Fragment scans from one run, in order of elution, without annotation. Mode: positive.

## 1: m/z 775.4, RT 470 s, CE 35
[637.7]=100

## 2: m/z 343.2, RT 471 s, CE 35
[199.8]=5
[234.5]=6
[261.8]=25
[283.0]=8
[297.1]=32
[298.2]=10
[299.2]=11
[301.1]=10
[302.0]=44
[311.2]=25
[319.7]=9
[320.3]=8
[323.2]=9
[325.0]=100
[325.7]=9
[327.1]=20
[328.9]=20
[342.8]=13

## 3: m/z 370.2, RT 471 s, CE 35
[176.9]=11
[225.0]=6
[240.0]=9
[241.0]=7
[284.1]=6
[293.3]=8
[306.8]=15
[311.3]=8
[324.1]=19
[325.1]=62
[327.4]=15
[328.9]=100
[336.2]=6
[346.8]=11
[349.7]=7
[351.8]=52
[355.0]=34
[355.8]=9

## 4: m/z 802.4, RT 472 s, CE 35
[261.6]=30
[366.6]=3
[367.6]=2
[368.6]=29
[369.5]=92
[474.3]=5
[475.3]=12
[476.4]=54
[477.3]=96
[581.2]=3
[582.1]=3
[583.1]=24
[584.1]=42
[585.1]=100
[692.1]=7
[693.0]=7
[693.6]=3
[778.4]=2

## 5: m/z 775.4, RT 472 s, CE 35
[676.1]=100
[729.2]=18
[737.5]=32

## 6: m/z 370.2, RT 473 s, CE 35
[278.3]=7
[283.3]=14
[297.6]=7
[311.1]=14
[314.2]=6
[324.2]=17
[324.9]=41
[327.3]=14
[329.0]=100
[333.9]=8
[337.9]=6
[343.0]=8
[345.8]=8
[346.8]=9
[352.0]=81
[353.1]=16
[355.1]=24
[355.8]=6

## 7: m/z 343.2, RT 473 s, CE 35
[231.1]=17
[245.3]=16
[261.8]=45
[280.3]=9
[280.9]=9
[284.9]=10
[289.1]=13
[297.0]=17
[298.2]=41
[302.0]=54
[311.1]=34
[320.2]=7
[325.0]=100
[326.9]=21
[327.9]=36
[328.9]=13
[334.9]=8
[343.0]=11

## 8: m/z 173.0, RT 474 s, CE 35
[114.0]=2
[115.0]=1
[125.1]=2
[127.0]=100
[129.0]=7
[132.0]=72
[143.0]=85
[145.1]=4
[150.0]=2
[155.1]=7

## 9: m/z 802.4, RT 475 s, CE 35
[261.0]=11
[261.8]=32
[367.3]=5
[368.3]=18
[369.0]=80
[369.8]=75
[473.9]=6
[475.1]=13
[476.2]=57
[477.0]=73
[477.6]=65
[582.6]=12
[583.7]=39
[584.8]=100
[585.6]=45
[691.0]=5
[692.2]=14
[693.1]=9

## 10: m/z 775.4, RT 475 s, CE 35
[342.4]=70
[671.5]=35
[722.5]=100

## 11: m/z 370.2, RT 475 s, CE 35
[177.5]=6
[240.9]=15
[255.6]=6
[261.9]=6
[323.8]=17
[325.1]=41
[327.2]=35
[328.4]=12
[329.1]=100
[333.8]=14
[334.8]=9
[346.5]=32
[349.5]=14
[351.9]=49
[353.1]=33
[354.9]=41
[355.6]=13
[361.5]=15

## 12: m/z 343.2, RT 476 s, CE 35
[151.4]=6
[261.3]=22
[268.9]=22
[283.0]=12
[285.0]=7
[297.3]=12
[298.9]=10
[301.9]=66
[302.9]=14
[311.2]=11
[315.0]=19
[318.8]=10
[320.0]=7
[325.0]=100
[325.9]=8
[327.0]=19
[328.9]=31
[333.5]=7

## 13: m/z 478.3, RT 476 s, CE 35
[315.4]=30
[317.0]=26
[390.2]=11
[414.9]=24
[433.1]=71
[436.9]=68
[437.7]=23
[441.5]=19
[445.1]=24
[447.8]=32
[450.1]=15
[453.8]=17
[455.3]=18
[459.8]=100
[461.0]=49
[462.1]=21
[463.1]=13
[471.1]=24

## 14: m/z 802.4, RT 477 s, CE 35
[261.2]=15
[261.9]=21
[368.0]=14
[369.1]=70
[369.7]=43
[474.1]=4
[475.4]=24
[476.3]=30
[476.9]=80
[477.6]=60
[581.2]=5
[582.5]=9
[583.5]=49
[584.4]=73
[585.3]=100
[691.9]=3
[692.8]=9
[786.7]=2

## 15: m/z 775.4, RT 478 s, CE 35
[640.9]=79
[756.5]=100

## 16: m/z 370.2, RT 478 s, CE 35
[238.1]=3
[278.1]=7
[307.2]=5
[311.6]=8
[323.9]=17
[325.1]=23
[327.2]=28
[328.9]=100
[329.8]=3
[334.5]=6
[343.2]=3
[346.6]=5
[349.3]=6
[352.0]=41
[353.2]=4
[354.9]=28
[356.0]=4
[369.9]=7

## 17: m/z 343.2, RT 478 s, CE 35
[234.7]=8
[261.7]=38
[262.8]=9
[268.0]=6
[271.3]=9
[283.3]=8
[297.1]=21
[298.2]=48
[301.0]=13
[302.0]=44
[307.0]=6
[311.2]=12
[315.0]=11
[325.0]=100
[325.9]=27
[327.1]=29
[327.9]=13
[328.9]=20

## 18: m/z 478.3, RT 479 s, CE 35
[337.1]=9
[357.9]=7
[392.1]=6
[413.7]=14
[415.1]=10
[431.0]=7
[432.3]=23
[433.1]=13
[435.1]=6
[436.9]=100
[438.0]=18
[439.5]=7
[441.7]=53
[443.3]=7
[454.7]=13
[459.7]=59
[460.7]=33
[463.3]=11

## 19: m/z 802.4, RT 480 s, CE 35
[261.0]=6
[261.8]=23
[367.6]=4
[369.0]=62
[369.7]=38
[474.3]=5
[475.5]=23
[476.3]=26
[477.2]=100
[581.4]=2
[582.4]=4
[583.2]=14
[584.3]=51
[585.3]=85
[691.3]=6
[692.0]=3
[692.7]=8
[693.6]=3

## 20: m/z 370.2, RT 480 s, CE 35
[241.9]=5
[268.1]=12
[280.1]=5
[311.1]=9
[323.8]=10
[325.0]=27
[327.0]=26
[327.8]=17
[328.9]=100
[335.0]=5
[342.0]=5
[346.5]=14
[351.8]=53
[353.0]=27
[354.9]=20
[355.9]=26
[361.5]=8
[370.0]=8

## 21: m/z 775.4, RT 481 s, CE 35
[516.6]=38
[534.9]=60
[729.4]=100
[739.4]=61
[757.5]=49

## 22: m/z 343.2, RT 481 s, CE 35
[191.4]=7
[252.1]=6
[269.8]=9
[283.0]=11
[284.9]=9
[286.8]=6
[297.0]=34
[298.0]=29
[299.2]=7
[302.0]=100
[302.9]=8
[311.9]=14
[313.0]=10
[325.0]=96
[326.0]=12
[327.0]=21
[328.1]=32
[343.0]=15

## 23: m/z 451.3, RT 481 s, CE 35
[325.9]=18
[358.8]=8
[362.7]=30
[370.0]=6
[389.8]=16
[405.3]=68
[406.0]=75
[409.7]=68
[410.8]=17
[413.1]=29
[414.8]=65
[427.5]=64
[428.6]=11
[432.8]=100
[434.1]=17
[436.0]=68
[436.8]=35

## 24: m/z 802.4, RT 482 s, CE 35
[260.8]=4
[261.8]=22
[367.9]=3
[368.9]=31
[369.7]=68
[472.1]=2
[473.9]=4
[474.9]=8
[476.0]=35
[477.2]=100
[581.8]=5
[582.8]=9
[583.9]=24
[584.8]=50
[585.5]=38
[691.5]=4
[692.3]=4
[693.4]=2

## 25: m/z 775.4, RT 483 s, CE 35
[695.1]=100

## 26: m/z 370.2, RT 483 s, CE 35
[177.1]=8
[183.0]=7
[261.5]=10
[278.2]=11
[279.8]=10
[288.4]=12
[306.3]=8
[307.6]=6
[324.2]=21
[325.2]=45
[327.2]=41
[328.9]=100
[343.4]=7
[346.7]=10
[352.1]=37
[355.0]=21
[355.8]=12
[358.7]=7

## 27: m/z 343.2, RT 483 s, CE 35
[189.1]=6
[199.5]=9
[206.0]=6
[234.6]=14
[261.7]=15
[280.4]=5
[284.9]=8
[297.2]=15
[298.1]=6
[302.0]=20
[303.1]=5
[315.0]=19
[319.8]=10
[325.0]=100
[326.1]=7
[327.1]=24
[328.1]=12
[334.6]=9

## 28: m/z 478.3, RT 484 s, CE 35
[315.4]=13
[324.9]=13
[360.6]=10
[389.9]=21
[415.1]=38
[416.4]=16
[421.6]=16
[425.1]=20
[432.1]=12
[436.8]=56
[441.9]=25
[445.8]=34
[449.5]=21
[455.9]=13
[457.5]=8
[459.9]=100
[460.8]=25
[462.4]=9

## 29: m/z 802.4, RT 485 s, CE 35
[260.8]=8
[261.7]=18
[367.4]=4
[368.5]=16
[369.5]=100
[474.6]=4
[475.6]=10
[476.4]=53
[477.4]=83
[580.7]=2
[582.5]=10
[583.6]=32
[584.6]=33
[585.4]=62
[691.3]=4
[692.2]=7
[692.8]=7
[693.6]=4

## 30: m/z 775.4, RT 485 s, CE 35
[262.3]=100
[459.1]=89
[685.1]=55
[721.1]=23
[733.7]=68
[757.2]=49

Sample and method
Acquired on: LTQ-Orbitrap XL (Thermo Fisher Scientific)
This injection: a blank or control run
Study: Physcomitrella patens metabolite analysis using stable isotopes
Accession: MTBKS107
